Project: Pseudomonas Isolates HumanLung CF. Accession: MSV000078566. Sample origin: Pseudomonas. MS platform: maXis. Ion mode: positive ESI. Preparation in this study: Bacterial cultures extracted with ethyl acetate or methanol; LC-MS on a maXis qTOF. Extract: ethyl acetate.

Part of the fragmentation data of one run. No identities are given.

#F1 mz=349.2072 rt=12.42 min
Peak m/z	Int.
99.928	0.270
131.871	0.206
160.134	0.153
272.990	0.254
301.153	0.201
343.667	0.302
346.161	0.254
347.132	1.000
347.163	0.196

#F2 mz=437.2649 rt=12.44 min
Peak m/z	Int.
200.099	0.750
219.857	0.804
235.120	0.804
301.111	0.732
301.214	0.643
305.167	0.768
329.241	0.696
354.974	0.839
371.166	0.786
434.215	0.500
435.202	1.000

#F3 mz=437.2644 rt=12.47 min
Peak m/z	Int.
184.886	0.962
299.077	0.736
371.179	0.679
373.056	0.717
380.408	0.830
390.895	0.906
402.258	1.000
431.696	0.698
434.126	0.754
434.196	0.679
435.228	0.792

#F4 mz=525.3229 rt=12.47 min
Peak m/z	Int.
108.079	0.305
213.005	0.278
226.954	0.258
267.260	0.272
269.078	0.258
320.861	0.338
333.332	0.291
352.153	0.272
388.848	0.305
438.248	0.285
455.308	0.278
522.595	0.470
523.351	0.298
523.600	1.000

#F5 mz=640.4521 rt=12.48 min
Peak m/z	Int.
226.946	0.831
261.145	0.887
265.960	0.704
283.251	0.676
298.977	0.676
368.975	0.718
404.918	0.746
549.114	0.803
569.309	0.718
570.313	0.930
637.382	0.817
637.412	1.000
638.334	0.648
638.601	0.803

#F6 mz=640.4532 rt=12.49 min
Peak m/z	Int.
184.109	0.569
199.098	0.611
226.949	0.937
243.138	0.537
311.299	0.705
362.704	0.505
362.933	0.526
487.201	0.505
569.312	1.000
570.315	0.642
571.315	0.516
579.066	0.579
598.395	0.505
637.506	0.674

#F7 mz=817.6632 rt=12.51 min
Peak m/z	Int.
190.057	0.091
198.980	0.129
226.948	0.115
253.917	0.081
255.095	0.083
362.924	0.213
436.962	0.079
549.963	0.100
610.958	0.083
611.947	0.100
671.417	0.089
685.435	0.115
813.747	0.110
815.514	1.000

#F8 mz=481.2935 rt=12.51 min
Peak m/z	Int.
166.089	0.981
195.143	0.925
209.037	0.868
213.069	0.830
226.960	0.981
244.912	0.755
294.171	0.811
319.168	1.000
368.249	0.925
368.803	0.792
372.177	0.906
413.218	0.811
446.282	0.792
479.282	0.773

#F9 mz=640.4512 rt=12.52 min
Peak m/z	Int.
135.005	0.671
186.101	0.631
200.860	0.631
226.948	0.790
250.984	0.763
296.986	0.697
351.116	0.645
355.251	0.619
362.926	0.711
397.163	0.631
502.924	0.619
634.561	0.631
634.912	0.619
637.355	1.000
